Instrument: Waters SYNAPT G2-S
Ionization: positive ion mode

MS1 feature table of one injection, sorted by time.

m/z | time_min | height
118.086 | 7.24 | 4.4e2
386.165 | 7.24 | 4.3e2
295.128 | 7.26 | 1.0e3
261.108 | 7.26 | 9.1e2
313.052 | 7.26 | 8.8e2
241.129 | 7.26 | 8.4e2
283.129 | 7.26 | 8.3e2
384.187 | 7.26 | 5.1e2
341.168 | 7.26 | 4.5e2
341.135 | 7.29 | 4.3e2
449.117 | 7.31 | 7.1e2
244.129 | 7.31 | 7.0e2
154.000 | 7.31 | 4.1e2
379.150 | 7.32 | 7.8e2
357.179 | 7.32 | 6.6e2
322.149 | 7.32 | 6.4e2
525.112 | 7.32 | 5.3e2
368.155 | 7.32 | 5.2e2
314.172 | 7.32 | 5.0e2
237.036 | 7.32 | 4.9e2
758.226 | 7.32 | 4.8e2
232.167 | 7.32 | 4.6e2
259.139 | 7.32 | 4.4e2
243.134 | 7.32 | 4.3e2
320.146 | 7.32 | 4.1e2
362.217 | 7.34 | 1.7e3
168.066 | 7.34 | 1.2e3
176.092 | 7.34 | 9.8e2
204.123 | 7.34 | 9.3e2
227.091 | 7.34 | 7.8e2
317.172 | 7.34 | 7.7e2
290.136 | 7.34 | 6.3e2
224.092 | 7.34 | 5.6e2
288.167 | 7.34 | 4.3e2
832.240 | 7.34 | 4.2e2
486.503 | 7.34 | 4.2e2
101.060 | 7.36 | 9.6e2
361.087 | 7.36 | 8.3e2
301.138 | 7.36 | 8.2e2
232.165 | 7.36 | 4.3e2
272.113 | 7.36 | 4.1e2
253.120 | 7.36 | 4.0e2
304.139 | 7.38 | 2.0e3
496.165 | 7.38 | 1.4e3
260.113 | 7.38 | 4.7e2
276.144 | 7.39 | 1.5e3
211.058 | 7.39 | 1.1e3
184.097 | 7.39 | 1.1e3
451.255 | 7.39 | 6.9e2
393.099 | 7.39 | 4.6e2
190.107 | 7.41 | 1.4e3
156.066 | 7.41 | 1.0e3
451.252 | 7.41 | 7.9e2
222.098 | 7.41 | 6.8e2
216.100 | 7.41 | 5.9e2
258.145 | 7.41 | 4.8e2
144.066 | 7.44 | 1.5e3
357.181 | 7.44 | 8.5e2
215.139 | 7.44 | 8.4e2
305.024 | 7.44 | 4.5e2
186.076 | 7.44 | 4.3e2
710.343 | 7.44 | 4.2e2
302.159 | 7.46 | 2.0e3
162.022 | 7.46 | 1.4e3
486.196 | 7.46 | 1.3e3
160.040 | 7.46 | 8.5e2
297.109 | 7.46 | 7.6e2
338.144 | 7.46 | 6.8e2
312.156 | 7.46 | 6.6e2
188.034 | 7.46 | 6.3e2
310.176 | 7.46 | 5.8e2
366.064 | 7.46 | 5.6e2
255.103 | 7.46 | 5.6e2
368.060 | 7.46 | 4.6e2
404.059 | 7.48 | 2.0e3
230.103 | 7.48 | 1.9e3
305.077 | 7.48 | 1.5e3
116.071 | 7.48 | 1.2e3
420.033 | 7.48 | 1.2e3
178.050 | 7.48 | 9.0e2
204.098 | 7.48 | 7.6e2
236.149 | 7.48 | 6.7e2
152.107 | 7.48 | 6.4e2
201.066 | 7.48 | 5.5e2
242.068 | 7.48 | 4.9e2
346.183 | 7.48 | 4.2e2
176.092 | 7.50 | 2.3e3
306.154 | 7.50 | 1.2e3
361.087 | 7.50 | 1.0e3
317.062 | 7.50 | 7.0e2
315.155 | 7.50 | 6.7e2
325.139 | 7.50 | 6.6e2
265.085 | 7.50 | 5.6e2
246.107 | 7.50 | 4.8e2
238.069 | 7.51 | 2.2e3
271.129 | 7.51 | 2.2e3
327.096 | 7.51 | 1.9e3
170.082 | 7.51 | 1.6e3
184.097 | 7.51 | 1.4e3
433.124 | 7.51 | 7.1e2
517.095 | 7.51 | 6.5e2
242.015 | 7.51 | 6.5e2
272.129 | 7.51 | 4.7e2
311.122 | 7.53 | 2.0e3
256.093 | 7.53 | 1.4e3
212.103 | 7.53 | 1.2e3
284.053 | 7.53 | 1.0e3
198.076 | 7.53 | 7.1e2
251.138 | 7.53 | 4.3e2
211.106 | 7.53 | 4.1e2
256.082 | 7.56 | 1.9e3
431.250 | 7.56 | 9.4e2
348.090 | 7.56 | 7.9e2
423.199 | 7.56 | 7.4e2
512.251 | 7.56 | 6.4e2
328.077 | 7.56 | 6.3e2
167.034 | 7.56 | 6.2e2
136.040 | 7.56 | 5.9e2
333.175 | 7.56 | 5.6e2
354.118 | 7.56 | 4.9e2
197.045 | 7.56 | 4.8e2
227.110 | 7.56 | 4.4e2
211.071 | 7.56 | 4.4e2
684.205 | 7.56 | 4.3e2
272.076 | 7.56 | 4.0e2
226.068 | 7.58 | 1.8e3
290.087 | 7.58 | 1.8e3
346.186 | 7.58 | 5.1e2
240.086 | 7.58 | 4.9e2
224.054 | 7.58 | 4.4e2
384.081 | 7.59 | 9.0e2
228.027 | 7.59 | 5.3e2
308.098 | 7.59 | 4.7e2
142.050 | 7.61 | 9.6e2
288.144 | 7.63 | 1.9e3
344.134 | 7.63 | 1.5e3
168.102 | 7.63 | 1.4e3
151.076 | 7.63 | 1.2e3
302.054 | 7.63 | 1.0e3
274.059 | 7.63 | 9.0e2
266.033 | 7.63 | 8.8e2
231.085 | 7.63 | 8.0e2
140.071 | 7.63 | 4.5e2
511.250 | 7.64 | 1.9e3
425.238 | 7.64 | 1.2e3
212.103 | 7.64 | 1.2e3
440.213 | 7.64 | 9.6e2
333.167 | 7.64 | 9.3e2
288.082 | 7.64 | 9.0e2
467.249 | 7.64 | 6.5e2
455.250 | 7.64 | 5.1e2
360.131 | 7.64 | 4.7e2
569.274 | 7.64 | 4.3e2
448.193 | 7.64 | 4.3e2
231.069 | 7.66 | 1.0e3
306.093 | 7.66 | 4.4e2
177.123 | 7.66 | 4.2e2
255.065 | 7.68 | 2.2e3
238.038 | 7.68 | 7.0e2
126.022 | 7.68 | 6.6e2
598.284 | 7.68 | 5.2e2
270.101 | 7.70 | 2.0e3
312.106 | 7.70 | 1.6e3
568.272 | 7.70 | 1.6e3
155.081 | 7.70 | 1.5e3
300.155 | 7.70 | 1.2e3
328.080 | 7.70 | 1.0e3
431.250 | 7.70 | 7.7e2
190.108 | 7.70 | 6.5e2
310.176 | 7.70 | 6.0e2
259.093 | 7.70 | 5.4e2
299.112 | 7.70 | 5.3e2
134.027 | 7.70 | 5.3e2
381.118 | 7.70 | 4.7e2
541.260 | 7.70 | 4.2e2
227.104 | 7.71 | 1.0e3
365.143 | 7.71 | 6.4e2
760.219 | 7.71 | 4.6e2
224.104 | 7.71 | 4.1e2
527.158 | 7.71 | 4.0e2
255.084 | 7.73 | 9.2e2
317.170 | 7.73 | 9.1e2
197.139 | 7.73 | 5.1e2
127.086 | 7.73 | 4.1e2
302.054 | 7.75 | 1.1e3
258.096 | 7.75 | 9.2e2
179.070 | 7.75 | 6.7e2
109.076 | 7.75 | 5.7e2
153.066 | 7.75 | 4.8e2
176.077 | 7.75 | 4.7e2
448.094 | 7.75 | 4.3e2
266.033 | 7.76 | 1.7e3
129.055 | 7.76 | 7.7e2
261.145 | 7.76 | 7.4e2
212.092 | 7.76 | 4.6e2
297.096 | 7.76 | 4.3e2
247.129 | 7.76 | 4.3e2
244.129 | 7.76 | 4.2e2
241.049 | 7.78 | 1.8e3
213.076 | 7.78 | 1.7e3
302.134 | 7.78 | 8.4e2
195.042 | 7.78 | 5.8e2
408.179 | 7.80 | 1.3e3
246.145 | 7.80 | 7.1e2
292.102 | 7.80 | 6.0e2
203.055 | 7.80 | 4.8e2
319.160 | 7.83 | 1.6e3
171.076 | 7.83 | 7.8e2
542.255 | 7.83 | 7.1e2
315.083 | 7.83 | 6.7e2
759.221 | 7.83 | 4.7e2
194.118 | 7.83 | 4.6e2
231.097 | 7.84 | 1.7e3
126.055 | 7.84 | 1.5e3
192.102 | 7.84 | 1.5e3
271.059 | 7.84 | 1.4e3
447.091 | 7.84 | 1.2e3
342.119 | 7.84 | 9.7e2
213.087 | 7.84 | 6.6e2
320.169 | 7.84 | 6.4e2
312.157 | 7.84 | 5.3e2
340.187 | 7.84 | 4.1e2
196.060 | 7.86 | 1.1e3
129.066 | 7.86 | 1.0e3
198.037 | 7.86 | 9.2e2
111.055 | 7.86 | 5.9e2
270.107 | 7.86 | 4.5e2
195.076 | 7.86 | 4.4e2
276.108 | 7.86 | 4.4e2
259.140 | 7.88 | 1.5e3
317.171 | 7.88 | 1.4e3
387.222 | 7.88 | 8.3e2
299.109 | 7.88 | 7.4e2
439.142 | 7.88 | 6.2e2
684.197 | 7.88 | 5.7e2
384.150 | 7.90 | 7.9e2
514.533 | 7.90 | 5.4e2
455.117 | 7.90 | 5.1e2
210.087 | 7.91 | 2.1e3
217.071 | 7.91 | 1.5e3
110.071 | 7.91 | 1.3e3
156.077 | 7.91 | 9.1e2
786.364 | 7.91 | 5.5e2
388.219 | 7.91 | 4.3e2
303.166 | 7.93 | 2.0e3
199.060 | 7.93 | 2.0e3
115.039 | 7.93 | 7.6e2
347.072 | 7.93 | 7.2e2
181.108 | 7.93 | 5.8e2
281.111 | 7.93 | 5.7e2
328.186 | 7.95 | 5.5e2
410.166 | 7.96 | 8.9e2
323.159 | 7.96 | 7.4e2
335.187 | 7.96 | 7.4e2
527.156 | 7.96 | 6.2e2
543.128 | 7.96 | 5.9e2
685.207 | 7.96 | 4.1e2
240.087 | 7.98 | 1.3e3
323.128 | 7.98 | 5.8e2
543.135 | 7.98 | 4.2e2
311.124 | 8.00 | 1.7e3
351.175 | 8.00 | 1.3e3
198.037 | 8.00 | 1.1e3
475.106 | 8.00 | 9.3e2
333.165 | 8.00 | 7.7e2
180.102 | 8.00 | 4.1e2
313.139 | 8.02 | 1.3e3
114.066 | 8.02 | 1.1e3
376.196 | 8.02 | 8.9e2
279.093 | 8.02 | 8.3e2
134.045 | 8.02 | 7.3e2
158.056 | 8.02 | 4.9e2
172.096 | 8.02 | 4.1e2
252.072 | 8.03 | 1.8e3
237.134 | 8.03 | 1.2e3
122.071 | 8.03 | 8.2e2
430.168 | 8.03 | 7.1e2
131.045 | 8.03 | 6.0e2
154.086 | 8.03 | 5.7e2
270.064 | 8.03 | 5.6e2
295.127 | 8.03 | 5.3e2
114.055 | 8.05 | 1.7e3
160.060 | 8.05 | 1.5e3
218.102 | 8.05 | 5.2e2
343.061 | 8.05 | 5.0e2
195.113 | 8.07 | 9.5e2
140.034 | 8.10 | 1.7e3
342.118 | 8.10 | 1.3e3
491.079 | 8.10 | 1.3e3
304.151 | 8.10 | 1.1e3
623.122 | 8.10 | 1.0e3
355.071 | 8.10 | 9.2e2
370.134 | 8.10 | 9.0e2
122.024 | 8.10 | 8.8e2
110.071 | 8.10 | 5.4e2
149.060 | 8.10 | 4.5e2
112.076 | 8.10 | 4.0e2
527.249 | 8.10 | 4.0e2
166.086 | 8.11 | 6.4e2
136.062 | 8.11 | 5.2e2
233.114 | 8.11 | 5.1e2
292.137 | 8.11 | 4.7e2
684.202 | 8.11 | 4.2e2
330.118 | 8.13 | 1.2e3
183.065 | 8.13 | 1.1e3
162.076 | 8.13 | 9.5e2
242.064 | 8.13 | 7.7e2
376.122 | 8.13 | 7.3e2
137.059 | 8.13 | 7.0e2
385.119 | 8.13 | 6.1e2
227.103 | 8.13 | 5.6e2
397.053 | 8.13 | 5.4e2
459.196 | 8.13 | 4.3e2
283.128 | 8.15 | 1.6e3
320.169 | 8.15 | 8.9e2
165.054 | 8.15 | 8.8e2
330.081 | 8.15 | 6.2e2
154.050 | 8.15 | 5.9e2
813.368 | 8.15 | 5.2e2
232.140 | 8.15 | 5.0e2
447.137 | 8.15 | 4.3e2
306.111 | 8.16 | 1.4e3
244.165 | 8.16 | 4.5e2
337.175 | 8.16 | 4.1e2
205.052 | 8.18 | 5.8e2
457.110 | 8.18 | 5.2e2
222.079 | 8.18 | 4.8e2
296.160 | 8.18 | 4.6e2
426.222 | 8.18 | 4.3e2
527.242 | 8.18 | 4.2e2
313.116 | 8.18 | 4.2e2
204.086 | 8.20 | 7.5e2
215.139 | 8.20 | 6.4e2
348.069 | 8.20 | 5.6e2
375.052 | 8.22 | 1.9e3
655.273 | 8.22 | 8.5e2
336.164 | 8.22 | 5.5e2
353.070 | 8.22 | 5.5e2
379.113 | 8.22 | 4.8e2
391.025 | 8.23 | 1.9e3
329.046 | 8.23 | 1.8e3
141.018 | 8.23 | 1.0e3
232.117 | 8.23 | 8.0e2
584.265 | 8.23 | 6.2e2
210.075 | 8.23 | 5.7e2
546.215 | 8.23 | 4.9e2
199.020 | 8.23 | 4.3e2
129.018 | 8.23 | 4.2e2
252.073 | 8.25 | 1.9e3
178.950 | 8.25 | 1.0e3
291.128 | 8.25 | 5.4e2
205.082 | 8.27 | 1.9e3
159.076 | 8.27 | 1.6e3
315.130 | 8.27 | 1.3e3
758.218 | 8.27 | 6.3e2
212.092 | 8.27 | 5.3e2
275.069 | 8.27 | 5.1e2
227.064 | 8.27 | 4.5e2
279.134 | 8.28 | 6.3e2
338.085 | 8.28 | 6.0e2
198.076 | 8.28 | 5.4e2
474.172 | 8.30 | 1.4e3
246.097 | 8.30 | 6.9e2
489.170 | 8.32 | 7.1e2
465.148 | 8.32 | 6.7e2
472.194 | 8.32 | 5.3e2
295.126 | 8.32 | 4.7e2
226.071 | 8.34 | 2.1e3
156.065 | 8.34 | 1.1e3
268.130 | 8.34 | 6.1e2
344.146 | 8.34 | 6.0e2
227.138 | 8.34 | 4.5e2
286.136 | 8.34 | 4.4e2
339.151 | 8.34 | 4.4e2
342.118 | 8.36 | 2.0e3
243.097 | 8.36 | 1.6e3
206.045 | 8.36 | 1.4e3
132.065 | 8.36 | 8.3e2
219.098 | 8.36 | 8.1e2
292.102 | 8.36 | 7.9e2
528.164 | 8.36 | 6.9e2
211.071 | 8.36 | 6.4e2
177.033 | 8.36 | 5.8e2
212.091 | 8.36 | 5.3e2
187.144 | 8.36 | 5.2e2
294.119 | 8.36 | 5.2e2
259.091 | 8.36 | 4.7e2
324.129 | 8.36 | 4.0e2
298.102 | 8.38 | 1.0e3
322.149 | 8.38 | 9.9e2
138.055 | 8.38 | 9.0e2
310.138 | 8.38 | 7.9e2
130.050 | 8.38 | 6.9e2
483.243 | 8.38 | 5.7e2
365.107 | 8.38 | 5.5e2
320.033 | 8.38 | 5.4e2
256.117 | 8.38 | 5.4e2
280.094 | 8.38 | 4.7e2
381.147 | 8.38 | 4.3e2
625.294 | 8.40 | 6.9e2
